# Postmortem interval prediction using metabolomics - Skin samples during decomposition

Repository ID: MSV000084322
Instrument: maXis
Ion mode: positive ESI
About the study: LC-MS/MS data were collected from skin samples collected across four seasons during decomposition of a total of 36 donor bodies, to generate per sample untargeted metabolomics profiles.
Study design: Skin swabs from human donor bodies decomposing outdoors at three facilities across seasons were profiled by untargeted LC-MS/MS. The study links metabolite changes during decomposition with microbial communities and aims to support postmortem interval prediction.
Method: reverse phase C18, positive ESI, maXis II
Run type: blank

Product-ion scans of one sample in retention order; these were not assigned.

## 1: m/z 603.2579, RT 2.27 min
```text
  365.132:9999
  365.078:2934
  337.104:2717
  261.106:1669
  262.115:1669
  233.063:1328
  408.881:1023
  367.116:889
  321.932:853
  366.145:767
  338.122:731
  409.041:670
  365.206:633
  440.992:633
  601.436:633
  321.127:621
  292.109:560
  587.974:560
  585.470:548
  585.258:536
  339.292:499
  261.070:451
  177.019:438
  460.835:438
  539.031:438
  339.188:414
  196.991:402
  391.030:402
  339.224:390
  335.083:377
  366.061:377
  517.073:305
```

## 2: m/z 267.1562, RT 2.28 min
```text
  267.155:9999
  213.068:1190
  100.044:1031
  179.178:1031
  151.110:1012
  249.116:1012
  249.176:972
  243.061:952
  105.075:933
  231.196:893
  250.152:833
  251.194:754
  265.265:754
  224.973:695
  232.972:377
```

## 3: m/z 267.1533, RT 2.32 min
```text
  267.150:9999
  147.112:1833
  137.121:1571
  265.138:1476
  240.201:1380
  265.252:1357
  241.021:1285
  105.036:1166
  102.971:1000
  223.198:1000
  261.041:928
  95.083:571
  243.041:452
  249.194:309
```

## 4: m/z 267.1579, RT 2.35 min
```text
  267.155:9999
  247.083:1623
  251.198:1537
  178.975:1385
  105.033:1363
  245.003:1299
  249.162:1277
  245.049:1233
  262.949:1169
  225.120:1082
  263.092:995
  215.017:974
  250.044:909
  121.077:801
  175.087:411
```

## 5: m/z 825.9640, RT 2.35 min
```text
  825.974:9999
  469.925:1618
  229.926:1282
  247.852:1157
  583.931:1139
  315.943:1085
  256.980:1014
  401.137:1014
  250.914:997
  291.946:997
  547.195:997
  469.877:978
  582.915:978
  356.893:961
  338.116:908
  279.912:890
  340.207:871
  409.924:871
  266.895:818
  564.832:801
  247.876:783
  247.896:783
  500.053:765
  347.960:747
  365.130:729
  675.994:729
  376.912:659
  581.887:659
  509.192:623
  693.958:623
  567.196:587
  695.683:551
  337.891:534
  822.015:498
  227.072:480
  678.984:480
```

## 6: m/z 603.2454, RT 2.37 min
```text
  365.132:9999
  366.140:2195
  337.110:2152
  366.115:1638
  338.108:1263
  367.046:1199
  367.145:1070
  363.256:942
  233.070:760
  391.021:685
  289.143:632
  563.195:578
  197.006:557
  261.101:557
  409.050:557
  234.068:546
  262.117:525
  395.041:503
  261.074:493
  337.023:482
  368.223:482
  371.042:471
  368.135:460
  339.217:450
  365.045:450
  585.568:450
  410.054:439
  195.095:417
  160.986:396
  357.236:375
  525.272:332
  291.144:321
```

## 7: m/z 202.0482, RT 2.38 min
```text
  179.002:9999
  183.133:7333
  135.118:5714
  104.062:5522
  185.160:4855
  183.105:4666
  165.101:1715
```

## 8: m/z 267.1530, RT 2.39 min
```text
  267.155:9999
  209.108:2210
  201.047:1930
  151.079:1894
  247.062:1789
  196.990:1754
  93.073:1719
  265.223:1719
  86.105:1684
  245.055:1438
  244.029:1404
  247.137:1299
  238.260:807
  191.148:421
```

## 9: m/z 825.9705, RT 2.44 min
```text
  825.961:9999
  337.099:3823
  469.915:2438
  559.012:1828
  465.932:1800
  453.897:1772
  279.091:1717
  245.892:1662
  582.936:1578
  561.905:1523
  607.066:1523
  249.134:1440
  284.894:1440
  514.302:1440
  708.023:1440
  317.880:1357
  340.927:1357
  450.842:1329
  337.902:1246
  409.109:1246
  769.121:1246
  363.978:1219
  463.007:1219
  262.882:1163
  468.927:1163
  481.092:1136
  221.080:1108
  581.926:1108
  689.635:1108
  823.021:1108
  763.201:1080
  451.907:1053
  737.894:1025
  563.838:997
  512.046:969
  547.059:969
```

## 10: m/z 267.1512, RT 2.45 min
```text
  109.102:9999
  93.064:7469
  154.073:6866
  265.250:6141
  235.168:6024
  93.917:5660
  197.010:4939
  250.158:4214
  264.044:3494
```

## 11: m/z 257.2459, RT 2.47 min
```text
  257.247:9999
  182.149:3376
  240.131:2719
  163.075:2676
  160.910:2500
  105.040:2324
  164.078:2280
  111.083:1930
  211.185:1798
  220.221:1666
  240.070:1535
```

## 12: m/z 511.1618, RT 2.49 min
```text
  233.078:9999
  337.082:2081
  233.042:2021
  301.075:1377
  338.095:1243
  229.220:1108
  437.027:1063
  486.065:898
  467.308:778
  273.035:718
  509.234:718
  501.147:688
  283.269:644
  299.189:644
  273.059:599
  356.819:599
  473.101:584
  217.076:569
  437.079:569
  234.086:554
  197.085:524
  366.121:524
  487.350:524
  371.079:494
  450.179:419
  233.008:374
  468.140:374
  365.126:344
  509.307:344
```

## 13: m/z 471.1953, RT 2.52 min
```text
  261.109:9999
  233.076:4565
  235.086:1647
  259.094:1482
  173.006:1200
  262.112:1177
  233.007:1106
  231.059:941
  262.086:941
  449.174:894
  234.073:847
  291.031:847
  311.256:823
  222.968:753
  263.059:565
  422.956:353
```

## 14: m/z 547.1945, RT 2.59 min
```text
  337.101:9999
  338.108:2261
  233.078:1944
```

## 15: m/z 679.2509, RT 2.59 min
```text
  365.134:9999
  337.102:4621
  366.137:2417
  338.105:980
  367.142:345
```

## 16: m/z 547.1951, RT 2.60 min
```text
  337.103:9999
  338.109:2058
  233.078:1620
```

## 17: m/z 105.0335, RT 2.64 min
```text
  105.035:9999
  78.042:1250
```

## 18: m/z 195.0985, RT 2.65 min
```text
  195.100:9999
  171.051:1888
  171.966:1777
```

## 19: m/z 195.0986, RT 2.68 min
```text
  195.099:9999
  121.101:1256
  188.967:1141
  180.079:776
```

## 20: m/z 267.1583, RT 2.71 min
```text
  267.161:9999
  245.002:2058
  249.104:2058
  265.273:2058
  139.079:1986
  247.084:1986
  249.194:1949
  265.074:1913
  221.018:1805
  243.119:1769
  247.201:1660
  162.994:1516
  249.131:1481
  244.020:1444
  135.119:1372
  211.987:1372
  251.201:867
  211.845:469
```

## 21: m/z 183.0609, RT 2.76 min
```text
  183.063:9999
  159.969:1531
  159.934:703
  177.981:625
  106.034:516
  125.084:508
  165.040:445
  97.042:383
  90.946:375
  142.960:375
  141.126:352
  165.087:344
  128.080:328
  95.082:273
  161.963:125
```

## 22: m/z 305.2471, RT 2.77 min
```text
  200.984:9999
  303.159:8951
  283.063:7499
  288.188:7370
  197.004:6447
  259.247:6447
  303.221:6052
  245.047:4080
  286.042:1843
```

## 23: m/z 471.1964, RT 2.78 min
```text
  261.108:9999
  233.078:1501
  262.109:1061
  132.112:822
  414.225:668
  469.235:644
  287.061:608
  331.111:584
  337.116:584
  160.996:572
  373.111:500
  263.119:465
  437.133:453
  235.239:441
  234.085:429
  449.120:346
```

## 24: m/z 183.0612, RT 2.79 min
```text
  183.062:9999
  159.974:2373
  131.979:678
  97.065:589
  140.955:580
  147.124:517
  165.086:491
  124.901:401
  124.956:366
  177.986:321
  135.058:170
```

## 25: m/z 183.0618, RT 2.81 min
```text
  183.061:9999
  159.975:6074
  159.958:2004
  158.970:1384
  95.085:1301
  160.013:1219
  88.933:1157
  142.161:1074
  123.048:1053
  115.981:1033
  143.962:1033
  97.973:889
  109.101:826
  177.964:806
  141.957:454
```

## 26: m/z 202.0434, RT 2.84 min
```text
  202.046:9999
  185.115:2539
  95.080:1849
  149.136:1755
  98.973:1285
  183.137:1222
  163.970:564
```

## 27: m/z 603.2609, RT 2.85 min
```text
  365.135:9999
  366.134:3137
  261.107:3032
  337.092:2350
  339.209:833
  262.107:821
  409.053:810
  601.308:752
  359.163:718
  266.171:695
  391.096:683
  163.036:671
  321.211:625
  305.030:613
  366.076:602
  341.227:590
  264.086:579
  323.085:579
  338.092:579
  326.204:567
  265.139:555
  318.961:509
  247.092:498
  243.101:486
  284.991:475
  313.094:451
  435.043:451
  365.904:428
  415.114:417
  480.904:417
  291.144:405
  362.230:393
  396.127:336
  361.338:312
  368.998:312
  381.014:312
```

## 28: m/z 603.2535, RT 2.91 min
```text
  365.130:9999
  366.120:2355
  366.147:1874
  337.100:1554
  261.107:1246
  233.085:1006
  261.070:1006
  357.208:937
  163.075:674
  558.035:629
  445.268:617
  358.171:606
  409.073:606
  197.005:571
  280.186:571
  391.038:571
  367.007:549
  291.152:537
  567.132:537
  277.926:526
  408.074:514
  410.030:503
  357.253:457
  439.306:457
  337.202:446
  339.241:446
  266.999:423
  411.182:423
  367.125:388
  433.150:388
  367.104:377
  554.837:377
  446.072:366
  338.076:331
  370.979:331
  396.919:331
```

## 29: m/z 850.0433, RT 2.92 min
```text
  807.981:9999
  808.031:5341
  808.997:2868
  675.976:1903
  365.058:1875
  850.050:1733
  656.963:1704
  389.186:1648
  203.101:1620
  431.905:1620
  807.838:1620
  339.932:1391
  374.957:1391
  451.964:1391
  230.928:1363
  351.109:1307
  471.940:1278
  175.983:1221
  813.268:1193
  807.603:1164
  509.135:1080
  810.020:1080
  216.926:1051
  493.136:1051
  366.143:1023
  710.238:966
  636.149:909
  474.902:852
  807.889:795
  570.291:767
  640.287:767
  734.171:767
  534.494:738
  476.949:682
  840.267:682
  693.952:654
```

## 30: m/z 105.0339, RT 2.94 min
```text
  105.034:9999
  104.923:698
  105.141:452
```

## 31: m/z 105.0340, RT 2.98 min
```text
  105.029:9999
  104.972:569
```

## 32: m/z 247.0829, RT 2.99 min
```text
  247.081:9999
  124.087:2348
  165.100:2158
  237.107:2095
  207.099:1841
  129.022:1745
  215.023:1682
  193.054:1587
  201.085:1396
  220.098:1396
  204.073:952
  173.070:698
  178.959:571
  95.082:413
```

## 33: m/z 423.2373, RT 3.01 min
```text
  261.110:9999
  185.109:3325
  180.985:3132
  421.142:1771
  261.063:1642
  357.246:1642
  137.063:1339
  406.171:1339
  331.216:1317
  406.205:1166
  247.069:1058
  262.108:1058
  161.050:1015
  291.009:994
  263.133:950
  251.979:886
  262.868:886
  164.964:864
  371.200:864
  421.092:842
  171.073:799
  140.066:734
  238.048:713
  366.129:713
  294.114:626
  367.178:605
  123.050:518
  261.021:475
  365.191:453
  333.733:432
```

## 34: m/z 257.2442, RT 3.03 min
```text
  257.246:9999
  163.078:3828
  240.152:2788
  222.924:2676
  159.123:2156
  239.095:2119
  117.073:1933
  111.080:1859
  241.164:1859
  201.072:1672
  240.092:1672
  215.194:1561
  215.019:1525
  212.167:1450
  238.207:1412
  241.128:1338
  105.021:1263
  167.136:1041
  131.972:892
  162.983:669
```

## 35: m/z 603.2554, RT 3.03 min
```text
  365.137:9999
  261.112:4384
  366.137:2291
  365.057:1221
  188.993:909
  407.019:834
  261.060:822
  325.186:822
  337.212:772
  433.076:722
  337.102:698
  357.164:660
  367.146:635
  339.200:598
  337.074:573
  411.054:548
  318.964:536
  367.110:523
  401.012:523
  573.142:523
  160.992:511
  291.795:511
  339.223:511
  409.045:485
  197.053:473
  233.076:436
  291.217:423
  379.106:423
  600.146:423
  380.195:399
  289.983:336
  367.077:336
```

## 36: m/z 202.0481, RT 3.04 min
```text
  202.046:9999
  89.059:2898
  179.002:2561
  126.094:2463
  109.092:2270
  183.097:1014
```

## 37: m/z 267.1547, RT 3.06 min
```text
  267.156:9999
  247.228:2021
  197.015:1247
  265.247:1247
  205.122:1230
  249.145:1089
  192.994:967
  237.106:949
  245.055:861
  244.995:843
  235.085:773
  162.144:721
  149.046:685
  183.112:668
  265.225:615
  185.111:597
  199.073:545
  247.074:457
```

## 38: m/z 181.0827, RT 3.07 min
```text
  163.127:9999
  165.073:1467
  173.033:1418
  159.954:1343
  97.066:1294
  105.026:970
  89.943:920
  163.214:671
  135.113:597
```

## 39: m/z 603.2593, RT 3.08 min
```text
  365.130:9999
  366.137:3442
  261.108:2624
  337.102:1354
  365.071:1128
  339.945:973
  339.219:945
  263.135:875
  223.139:861
  233.075:832
  127.151:762
  261.964:748
  395.028:748
  601.261:734
  343.091:720
  266.901:691
  340.228:635
  339.055:621
  411.004:621
  339.181:606
  410.084:606
  291.114:578
  371.030:578
  367.105:564
  321.205:550
  409.065:550
  408.049:522
  367.154:479
  446.983:451
  241.014:437
  407.036:437
  262.102:423
  263.104:423
  293.134:395
  432.081:395
  390.911:367
```

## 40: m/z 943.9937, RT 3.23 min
```text
  943.998:9999
  725.119:831
  432.821:807
  197.016:638
  566.929:626
  630.785:590
  662.226:518
  250.910:494
  404.075:446
  335.846:422
  522.960:422
  901.959:422
  657.989:398
  663.351:361
  791.013:361
  691.291:349
  417.122:313
  898.288:289
  428.808:229
  905.980:217
  465.128:193
```
